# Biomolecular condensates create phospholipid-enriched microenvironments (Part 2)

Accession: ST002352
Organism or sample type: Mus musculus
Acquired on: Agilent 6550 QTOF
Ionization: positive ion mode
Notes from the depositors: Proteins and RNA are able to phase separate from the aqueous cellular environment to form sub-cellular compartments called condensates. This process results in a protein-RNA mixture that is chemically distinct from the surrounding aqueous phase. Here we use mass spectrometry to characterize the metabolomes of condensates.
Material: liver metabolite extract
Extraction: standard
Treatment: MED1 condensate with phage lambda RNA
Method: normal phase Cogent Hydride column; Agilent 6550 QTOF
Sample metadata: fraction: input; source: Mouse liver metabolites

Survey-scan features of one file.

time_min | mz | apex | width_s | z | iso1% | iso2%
0.64 | 382.0 | 4.4e4 | 16 | - | - | -
0.66 | 297.2 | 6.8e4 | 12 | - | - | -
0.66 | 283.2 | 5.8e4 | 5 | - | - | -
0.67 | 131.1 | 5.9e4 | 9 | - | - | -
0.67 | 243.2 | 4.1e4 | 11 | 1 | 29 | -
0.69 | 201.1 | 4.5e5 | 17 | 1 | 16 | 2
0.69 | 297.3 | 7.1e4 | 16 | - | - | -
0.69 | 327.3 | 6.4e4 | 29 | - | - | -
0.69 | 271.2 | 5.9e4 | 5 | - | - | -
0.69 | 341.3 | 5.5e4 | 9 | - | - | -
0.69 | 237.1 | 5.0e4 | 41 | 1 | 24 | -
0.69 | 200.1 | 4.7e4 | 41 | - | - | -
0.69 | 186.1 | 4.3e4 | 18 | - | - | -
0.69 | 325.3 | 4.3e4 | 9 | - | - | -
0.69 | 338.3 | 4.1e4 | 42 | - | - | -
0.69 | 229.1 | 4.0e4 | 17 | 1 | 21 | 24
0.71 | 299.2 | 7.6e4 | 38 | 1 | 20 | -
0.71 | 299.2 | 5.5e4 | 16 | 1 | 28 | -
0.72 | 313.3 | 8.7e4 | 5 | - | - | -
0.76 | 61.0 | 6.4e4 | 18 | - | - | -
0.76 | 131.1 | 6.1e4 | 5 | - | - | -
0.77 | 89.1 | 2.4e5 | 17 | 1 | 5 | -
0.79 | 213.2 | 6.1e4 | 42 | 1 | 22 | -
0.81 | 255.2 | 7.4e4 | 16 | 1 | 28 | -
0.81 | 257.2 | 5.4e4 | 16 | - | - | -
0.82 | 313.3 | 9.1e4 | 19 | - | - | -
0.82 | 341.3 | 4.3e4 | 18 | - | - | -
0.84 | 313.2 | 5.8e4 | 15 | - | - | -
0.84 | 369.3 | 3.7e4 | 42 | - | - | -
0.86 | 264.1 | 8.4e4 | 41 | - | - | -
0.87 | 491.3 | 8.6e4 | 9 | 1 | 41 | -
0.87 | 335.0 | 4.4e4 | 10 | 1 | 37 | 21
0.89 | 660.3 | 5.4e4 | 10 | - | - | -
0.89 | 344.3 | 3.8e4 | 27 | - | - | -
0.89 | 374.3 | 3.7e4 | 23 | - | - | -
0.91 | 646.3 | 6.4e4 | 10 | 1 | 30 | -
0.92 | 415.2 | 1.1e5 | 41 | - | - | -
0.92 | 341.3 | 6.1e4 | 13 | - | - | -
0.92 | 346.3 | 4.2e4 | 16 | - | - | -
0.92 | 355.3 | 4.1e4 | 43 | - | - | -
0.92 | 360.3 | 3.8e4 | 12 | - | - | -
0.94 | 300.3 | 3.7e4 | 14 | - | - | -
0.95 | 297.3 | 7.8e4 | 20 | - | - | -
0.95 | 327.3 | 7.3e4 | 33 | - | - | -
0.95 | 655.3 | 4.8e4 | 26 | 1 | 25 | -
0.95 | 369.3 | 4.1e4 | 14 | - | - | -
0.95 | 195.1 | 4.1e4 | 4 | - | - | -
0.97 | 251.0 | 2.1e5 | 8 | - | - | -
0.97 | 269.2 | 1.1e5 | 36 | 1 | 22 | -
0.97 | 475.3 | 6.2e4 | 8 | 1 | 35 | -
0.97 | 492.3 | 5.8e4 | 8 | 1 | 36 | -
0.97 | 343.3 | 4.6e4 | 27 | - | - | -
0.99 | 504.3 | 1.5e6 | 6 | 1 | 29 | 5
0.99 | 487.3 | 2.9e5 | 6 | 1 | 30 | 6
0.99 | 313.3 | 9.4e4 | 12 | - | - | -
0.99 | 532.4 | 8.1e4 | 6 | 1 | 46 | -
0.99 | 341.3 | 6.6e4 | 8 | - | - | -
0.99 | 565.3 | 5.3e4 | 6 | 1 | 36 | -
0.99 | 123.1 | 4.3e4 | 41 | - | - | -
0.99 | 239.2 | 4.0e4 | 43 | - | - | -
1.00 | 545.4 | 8.0e4 | 6 | 1 | 44 | -
1.02 | 257.2 | 6.3e4 | 35 | - | - | -
1.04 | 316.2 | 3.8e4 | 14 | - | - | -
1.05 | 60.0 | 1.4e5 | 43 | - | - | -
1.07 | 609.1 | 6.6e4 | 14 | 1 | 21 | -
1.07 | 346.3 | 4.4e4 | 17 | - | - | -
1.10 | 372.3 | 4.3e4 | 43 | - | - | -
1.12 | 496.3 | 8.1e4 | 9 | 1 | 32 | 14
1.12 | 341.3 | 7.0e4 | 8 | 1 | 21 | -
1.14 | 241.2 | 8.4e4 | 41 | - | - | -
1.14 | 283.2 | 7.6e4 | 41 | 1 | 22 | -
1.14 | 311.3 | 6.3e4 | 41 | 1 | 26 | -
1.14 | 246.2 | 4.8e4 | 41 | - | - | -
1.14 | 314.3 | 4.7e4 | 41 | - | - | -
1.14 | 328.3 | 4.5e4 | 28 | - | - | -
1.14 | 300.3 | 4.2e4 | 19 | - | - | -
1.14 | 374.3 | 4.1e4 | 15 | 1 | 26 | -
1.14 | 360.3 | 4.0e4 | 15 | 1 | 30 | -
1.14 | 260.2 | 4.0e4 | 40 | 1 | 23 | -
1.14 | 358.3 | 3.8e4 | 42 | - | - | -
1.14 | 388.3 | 3.7e4 | 26 | - | - | -
1.15 | 285.2 | 9.3e4 | 41 | 1 | 20 | -
1.15 | 285.2 | 7.2e4 | 41 | 1 | 26 | -
1.15 | 330.3 | 5.4e4 | 36 | - | - | -
1.15 | 302.2 | 3.9e4 | 14 | 1 | 22 | -
1.15 | 316.3 | 3.9e4 | 13 | - | - | -
1.15 | 332.2 | 3.7e4 | 24 | - | - | -
1.17 | 297.3 | 8.0e4 | 26 | 1 | 30 | -
1.17 | 271.2 | 7.2e4 | 34 | 1 | 19 | -
1.17 | 353.2 | 6.8e4 | 42 | 1 | 16 | -
1.17 | 257.2 | 6.5e4 | 26 | - | - | -
1.17 | 131.1 | 6.2e4 | 27 | - | - | -
1.17 | 391.3 | 6.2e4 | 35 | - | - | -
1.17 | 355.3 | 5.8e4 | 42 | 1 | 23 | -
1.17 | 229.1 | 4.6e4 | 41 | - | - | -
1.17 | 342.3 | 4.2e4 | 38 | - | - | -
1.17 | 370.3 | 4.1e4 | 42 | - | - | -
1.17 | 286.2 | 4.0e4 | 18 | - | - | -
1.17 | 344.3 | 3.9e4 | 11 | 1 | 27 | -
1.19 | 269.2 | 1.2e5 | 11 | 1 | 22 | -
1.19 | 227.2 | 7.9e4 | 42 | 1 | 19 | -
1.19 | 227.2 | 7.8e4 | 41 | 1 | 19 | -
1.19 | 271.2 | 7.2e4 | 34 | 1 | 18 | -
1.19 | 341.3 | 6.8e4 | 4 | 1 | 21 | -
1.19 | 213.1 | 6.1e4 | 41 | 1 | 18 | 26
1.19 | 325.3 | 5.3e4 | 41 | 1 | 25 | -
1.19 | 311.3 | 5.1e4 | 42 | 1 | 28 | -
1.19 | 287.2 | 4.5e4 | 41 | 1 | 21 | -
1.19 | 369.3 | 4.4e4 | 10 | 1 | 33 | -
1.19 | 325.3 | 4.1e4 | 33 | 1 | 32 | -
1.19 | 199.1 | 3.9e4 | 41 | - | - | -
1.20 | 241.2 | 1.1e5 | 41 | 1 | 21 | -
1.20 | 313.3 | 1.0e5 | 12 | 1 | 18 | -
1.20 | 299.3 | 9.2e4 | 31 | 1 | 19 | -
1.20 | 255.2 | 8.7e4 | 42 | 1 | 26 | -
1.20 | 297.3 | 8.3e4 | 15 | 1 | 29 | -
1.20 | 327.3 | 8.0e4 | 8 | 1 | 18 | -
1.20 | 329.1 | 5.6e4 | 12 | 1 | 25 | -
1.20 | 301.2 | 5.5e4 | 41 | - | - | -
1.20 | 432.2 | 5.5e4 | 41 | - | - | -
1.20 | 276.2 | 5.3e4 | 41 | 1 | 20 | -
1.20 | 329.3 | 5.2e4 | 41 | 1 | 27 | -
1.20 | 343.3 | 5.1e4 | 16 | - | - | -
1.20 | 330.3 | 5.0e4 | 6 | - | - | -
1.20 | 371.3 | 4.8e4 | 16 | 1 | 27 | 23
1.20 | 339.3 | 4.5e4 | 36 | 1 | 33 | -
1.20 | 357.3 | 4.1e4 | 41 | 1 | 32 | -
1.20 | 181.1 | 4.1e4 | 26 | - | - | -
1.20 | 243.2 | 4.0e4 | 34 | 1 | 21 | -
1.20 | 209.2 | 3.7e4 | 40 | - | - | -
1.20 | 353.3 | 3.7e4 | 38 | - | - | -
1.22 | 331.1 | 1.8e5 | 15 | 1 | 12 | 10
1.22 | 315.1 | 1.4e5 | 12 | - | - | -
1.22 | 255.2 | 1.0e5 | 25 | 1 | 23 | -
1.22 | 283.3 | 7.7e4 | 35 | 1 | 26 | -
1.22 | 315.3 | 5.9e4 | 41 | - | - | -
1.22 | 257.2 | 5.6e4 | 10 | 1 | 26 | -
1.22 | 59.1 | 5.5e4 | 42 | - | - | -
1.22 | 243.2 | 5.3e4 | 41 | 1 | 16 | 29
1.22 | 195.1 | 4.8e4 | 41 | - | - | -
1.22 | 344.3 | 3.7e4 | 7 | - | - | -
1.24 | 464.3 | 8.0e4 | 9 | 1 | 35 | -
1.25 | 1076.3 | 5.0e4 | 3 | - | - | -
1.27 | 869.4 | 4.2e6 | 8 | 1 | 56 | 16
1.27 | 853.4 | 1.9e5 | 5 | 1 | 58 | 16
1.27 | 792.6 | 1.1e5 | 7 | 1 | 58 | 18
1.27 | 914.4 | 5.0e4 | 5 | 1 | 58 | -
1.27 | 714.6 | 4.9e4 | 8 | 1 | 44 | -
1.27 | 901.3 | 4.6e4 | 8 | - | - | -
1.27 | 686.6 | 4.4e4 | 9 | 1 | 43 | -
1.29 | 927.4 | 2.1e5 | 8 | 1 | 58 | 19
1.29 | 801.6 | 9.0e4 | 9 | 1 | 52 | 15
1.30 | 663.5 | 3.7e6 | 8 | 1 | 44 | 10
1.30 | 680.5 | 2.2e5 | 8 | 1 | 43 | 11
1.30 | 1345.1 | 1.4e5 | 4 | 1 | 57 | -
1.30 | 1345.6 | 1.2e5 | 5 | 1 | 30 | -
1.30 | 1344.6 | 7.7e4 | 5 | - | - | -
1.30 | 902.9 | 5.7e4 | 6 | - | - | -
1.30 | 1342.9 | 3.8e4 | 5 | 1 | 95 | -
1.32 | 885.4 | 2.6e6 | 8 | 1 | 56 | 17
1.32 | 902.4 | 7.4e5 | 9 | 1 | 61 | 17
1.32 | 623.4 | 5.5e4 | 6 | 1 | 44 | -
1.34 | 721.5 | 2.1e5 | 8 | 1 | 51 | 13
1.34 | 654.3 | 1.6e5 | 7 | 1 | 39 | 9
1.34 | 647.5 | 1.4e5 | 8 | 1 | 46 | 10
1.34 | 943.4 | 7.9e4 | 9 | 1 | 56 | 20
1.34 | 637.3 | 6.2e4 | 7 | 1 | 34 | -
1.34 | 1177.5 | 5.1e4 | 9 | 1 | 73 | -
1.34 | 463.3 | 4.8e4 | 5 | 1 | 33 | 19
1.35 | 420.3 | 2.4e5 | 5 | 1 | 15 | 7
1.35 | 473.3 | 8.5e4 | 5 | 1 | 43 | 29
1.35 | 442.3 | 5.8e4 | 4 | - | - | -
1.37 | 149.0 | 8.7e4 | 4 | - | - | -
1.37 | 313.1 | 8.7e4 | 4 | 1 | 33 | -
1.37 | 369.1 | 6.9e4 | 4 | 1 | 30 | -
1.37 | 339.3 | 4.0e4 | 5 | - | - | -
1.37 | 313.3 | 4.0e4 | 4 | - | - | -
1.39 | 502.3 | 1.9e6 | 5 | 1 | 29 | 6
1.39 | 485.3 | 1.5e6 | 5 | 1 | 28 | 6
1.39 | 543.3 | 2.7e5 | 5 | 1 | 35 | -
1.39 | 438.3 | 1.1e5 | 4 | 1 | 28 | 9
1.39 | 327.1 | 9.2e4 | 4 | - | - | -
1.39 | 337.2 | 9.2e4 | 4 | - | - | -
1.39 | 530.3 | 6.7e4 | 4 | - | - | -
1.39 | 311.3 | 5.0e4 | 4 | - | - | -
1.39 | 325.3 | 4.9e4 | 4 | - | - | -
1.39 | 561.5 | 4.4e4 | 4 | - | - | -
1.40 | 452.3 | 3.8e5 | 5 | 1 | 24 | 7
1.40 | 392.3 | 1.6e5 | 4 | - | - | -
1.42 | 434.3 | 3.0e5 | 9 | 1 | 27 | -
1.42 | 421.3 | 1.1e5 | 10 | 1 | 28 | -
1.44 | 393.3 | 2.0e7 | 8 | 1 | 28 | 3
1.44 | 376.3 | 8.9e6 | 8 | 1 | 21 | 3
1.44 | 751.5 | 1.2e6 | 5 | 1 | 45 | 12
1.44 | 768.5 | 3.8e5 | 5 | 1 | 47 | 12
1.44 | 366.4 | 2.2e5 | 6 | 1 | 25 | -
1.44 | 703.7 | 5.8e4 | 11 | 1 | 49 | -
1.44 | 414.2 | 5.6e4 | 7 | - | - | -
1.45 | 198.2 | 1.8e5 | 4 | - | - | -
1.45 | 254.2 | 1.0e5 | 10 | 1 | 20 | -
